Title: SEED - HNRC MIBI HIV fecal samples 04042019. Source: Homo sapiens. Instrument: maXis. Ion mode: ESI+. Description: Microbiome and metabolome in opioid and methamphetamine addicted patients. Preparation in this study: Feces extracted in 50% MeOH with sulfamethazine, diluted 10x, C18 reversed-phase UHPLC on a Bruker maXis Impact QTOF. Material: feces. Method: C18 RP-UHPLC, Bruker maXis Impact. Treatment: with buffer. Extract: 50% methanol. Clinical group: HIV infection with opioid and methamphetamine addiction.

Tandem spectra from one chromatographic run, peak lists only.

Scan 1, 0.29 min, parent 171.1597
major (above 30% of base peak): 100.0860 110.0586. moderate (5-30%): 72.0812 171.1588 154.1312 95.0387.

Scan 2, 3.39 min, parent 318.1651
major (above 30% of base peak): 133.0830 161.0677.

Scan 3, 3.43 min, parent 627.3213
major (above 30% of base peak): 627.3195 624.0318. moderate (5-30%): 569.3173 625.0398. minor (below 5%): 129.1015 625.2669 136.0760 570.3217 542.0123 134.0875 120.0779 84.0434 244.1452 110.0722 173.1290 171.1168 185.1301 473.2612 571.3168 229.1558.

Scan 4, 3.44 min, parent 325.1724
major (above 30% of base peak): 164.0699 136.0758. moderate (5-30%): 165.0727 182.0814 185.1059.

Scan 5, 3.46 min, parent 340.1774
major (above 30% of base peak): 89.0585 340.1768 337.6691 177.1127 133.0819 233.0671 315.6591.

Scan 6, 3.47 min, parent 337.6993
major (above 30% of base peak): 89.0592 166.0849 133.0866 177.1122 189.0417. moderate (5-30%): 152.0668 148.0729.

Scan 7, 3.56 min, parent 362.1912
major (above 30% of base peak): 89.0602 84.0815 133.0835 144.0757. moderate (5-30%): 120.0822.

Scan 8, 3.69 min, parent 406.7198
major (above 30% of base peak): 406.7183 89.0600. moderate (5-30%): 133.0858 110.0720 120.0809 258.1534 103.0393.

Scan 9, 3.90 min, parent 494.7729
major (above 30% of base peak): 494.7717 133.0848 89.0594. moderate (5-30%): 144.0743 129.1060 102.0670 177.1131 86.0982 184.0731 166.0606 166.0907 124.0794 221.1355 463.2553 324.1778 120.0789 146.0935 274.1085.

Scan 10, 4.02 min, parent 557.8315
major (above 30% of base peak): 133.0848 89.0596 177.1123. moderate (5-30%): 144.0775 166.0887 221.1395 124.0812 134.0893 102.0673 129.1034 175.0924 265.1621 117.0921 188.1017. minor (below 5%): 210.1158 80.0550 86.0961 199.0941 128.9575 155.0993 130.0636 146.0948 417.2185 239.1145 74.0318.

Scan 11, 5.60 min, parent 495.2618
major (above 30% of base peak): 435.2490. moderate (5-30%): 436.2525 437.2616 413.2630. minor (below 5%): 438.2683 447.2350.

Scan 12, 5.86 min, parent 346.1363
major (above 30% of base peak): 136.9210 154.9316. moderate (5-30%): 172.9432 305.1086 138.9175. minor (below 5%): 323.1174 190.9569 341.1343.

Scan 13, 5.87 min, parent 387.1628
major (above 30% of base peak): 136.9213 154.9310. moderate (5-30%): 305.1096 323.1193 341.1306 172.9432 306.1130. minor (below 5%): 138.9214 225.1540 272.8360 190.9507 308.8552 324.1275.

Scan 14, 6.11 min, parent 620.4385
major (above 30% of base peak): 540.0060 477.9889. moderate (5-30%): 558.0190 475.9952 393.9702 455.9894 415.9736 331.9536 541.0070 413.9775 457.9854 133.0863 351.9594 289.9462 269.9379. minor (below 5%): 89.0596 478.9877 291.9407 353.9587 177.1118 352.9482 559.0184 290.9271 125.9905 333.9482 395.9672 274.9306 329.9592 267.9413 247.9330 287.9505 309.9559 186.9624 311.9486 292.9236 142.9376.

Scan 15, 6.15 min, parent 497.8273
major (above 30% of base peak): 133.0879 89.0610 147.0827 177.1149 481.2700 437.2430. moderate (5-30%): 349.1908 393.2166 495.2677 191.1091 305.1626 144.0786 451.2377 259.2103 87.0454 221.1417 407.2105 102.0695 173.0979 438.2469 134.0916 482.2726 350.1917 496.2682 465.2535 124.0827 261.1362 235.1361 394.2211 131.0734 174.1356 155.1015.

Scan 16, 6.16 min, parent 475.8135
major (above 30% of base peak): 133.0876 89.0609 147.0828 437.2434 177.1151 393.2169 305.1613 349.1885. moderate (5-30%): 191.1099 451.2382 407.2114 261.1358 259.2111 173.0979 102.0693 87.0460 465.2570 221.1415 144.0786 421.2274 452.2413 438.2487 166.0918 121.0661 394.2206 155.1008 283.1797 124.0830 239.1528 119.0869.

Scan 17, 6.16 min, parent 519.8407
major (above 30% of base peak): 133.0880 89.0611 177.1149 481.2702 147.0829 437.2436. moderate (5-30%): 349.1889 393.2166 191.1100 144.0789 495.2654 305.1623 221.1420 166.0920 259.2104 482.2729 173.0993 102.0683 87.0456 451.2398 155.1017 438.2458 124.0833 283.1788 407.2098 134.0910 327.2075 175.1010 188.1053 178.1173 131.0719.

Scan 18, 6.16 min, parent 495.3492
major (above 30% of base peak): 133.0878 89.0610 147.0824 177.1154 437.2439 481.2708. moderate (5-30%): 349.1891 393.2155 191.1101 305.1613 451.2358 144.0793 173.0985 221.1425 261.1367 166.0930 407.2106 259.2114 482.2710 438.2469 243.1249 134.0908 149.0974 131.0719 102.0682 199.0981 283.1804 87.0454 235.1354 124.0829 239.1539 327.2060 175.0983.

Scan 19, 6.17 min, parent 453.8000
major (above 30% of base peak): 89.0609 133.0878 147.0833 177.1152 349.1878 437.2451 393.2138 305.1636 451.2373 191.1097. moderate (5-30%): 261.1367 173.1004 407.2154 119.0873 421.2283 377.2008 259.2084 148.0848 217.1082 121.0664 87.0455 199.0990 277.0991 195.1275 233.0741 394.2217 438.2469 144.0807 452.2437 243.1256.

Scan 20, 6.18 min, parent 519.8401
major (above 30% of base peak): 133.0877 89.0607 481.2699 147.0824 177.1147. moderate (5-30%): 437.2426 393.2162 495.2674 191.1098 349.1882 305.1621 144.0790 259.2090 166.0928 87.0454 124.0824 221.1423 173.0995 451.2382 482.2764 102.0677 80.0558 407.2135 261.1352 517.3055 155.1012 121.0660 465.2542 438.2523. minor (below 5%): 131.0711.

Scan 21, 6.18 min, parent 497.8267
major (above 30% of base peak): 133.0878 89.0609 177.1143 437.2441 481.2685. moderate (5-30%): 147.0823 495.2630 393.2182 349.1890 305.1622 173.0980 191.1105 144.0793 482.2740 451.2371 124.0822 166.0928 259.2086 407.2120 438.2461 87.0457 149.0974 155.1000 163.1139 283.1799 496.2639 178.1209 350.1963 111.0740.

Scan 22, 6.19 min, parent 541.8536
major (above 30% of base peak): 133.0877 89.0607 177.1152 525.2980 481.2716. moderate (5-30%): 147.0829 144.0793 539.2913 437.2425 102.0690 393.2185 221.1411 349.1880 166.0936 495.2619 191.1084 305.1599 124.0824 155.1012 540.2947 87.0456 173.0996 178.1183 451.2386 526.2987 210.1212 188.1059 175.1011 259.2121 134.0920 438.2481 122.0655 235.1376 482.2753 90.0646 527.3059.

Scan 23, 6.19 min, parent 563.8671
major (above 30% of base peak): 133.0876 89.0606 177.1150 144.0785. moderate (5-30%): 166.0931 437.2410 481.2684 525.2988 221.1425 147.0832 393.2120 259.2080 155.1012 539.2918 173.0985 191.1095 102.0688 349.1872 124.0830 526.2982 131.0724 495.2634 188.1058 305.1618 87.0448 134.0907 522.3190 80.0556 451.2344 209.1216 149.0987 146.0965 407.2083 540.2925.

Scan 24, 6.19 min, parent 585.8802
major (above 30% of base peak): 133.0880 89.0609 177.1149 525.3002 569.3217. moderate (5-30%): 147.0824 481.2695 221.1420 144.0789 166.0938 87.0456 583.3249 316.1920 188.1068 102.0689 173.0984 191.1088 124.0814 437.2447 393.2153 134.0906 259.2131 155.1019 349.1935 526.3045 570.3323 80.0549 482.2709 210.1212 146.0949 149.0988 539.2909 495.2640 584.3212 287.1476 131.0714.

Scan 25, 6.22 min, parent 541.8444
major (above 30% of base peak): 272.2218 90.0547. moderate (5-30%): 273.2252 183.1743. minor (below 5%): 109.1009 95.0850 91.0575 254.2106.

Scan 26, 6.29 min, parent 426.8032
major (above 30% of base peak): 310.1692 284.1896 266.1793 328.1797 90.0547. moderate (5-30%): 302.1997 223.1370 267.1814 241.1480 311.1710 329.1834 285.1933 272.2217 399.2155 346.1913 225.1517 259.1568. minor (below 5%): 243.1627 314.1659 261.1729 303.2023 224.1431 183.1754 355.2264 320.2179 254.2139 288.1852 400.2122 91.0584 282.1791 109.1024 142.9904 270.1732 219.1073.

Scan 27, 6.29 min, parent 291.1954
major (above 30% of base peak): 266.1786 284.1897. moderate (5-30%): 241.1473 259.1577 223.1368 90.0536 285.1948 267.1835 81.9972 264.1624 282.1748 97.9918 95.0859 109.9895 112.0384 128.0010 217.0454 283.1435. minor (below 5%): 223.1664 254.2097 261.1707 225.1520 243.1591 81.0694 166.0542 252.1654.

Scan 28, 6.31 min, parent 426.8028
major (above 30% of base peak): 310.1699 266.1799 284.1903 328.1788 302.1990. moderate (5-30%): 90.0548 223.1366 272.2252 241.1463 311.1781 399.2129 267.1836 285.1899 329.1839 346.1935 259.1559 239.1337 252.2679 243.1630. minor (below 5%): 254.2085 126.0250 221.1166 381.2085.

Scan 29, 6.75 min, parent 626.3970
major (above 30% of base peak): 626.3972 623.0318. moderate (5-30%): 624.0331 541.0170. minor (below 5%): 542.0080 559.0161 540.0060 456.9937 477.9856 393.9717.

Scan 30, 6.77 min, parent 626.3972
major (above 30% of base peak): 623.0313 626.3953. moderate (5-30%): 624.0339 541.0125. minor (below 5%): 540.0078 478.9923 394.9762 477.9911 559.0164 622.0366 393.9729 456.9966.
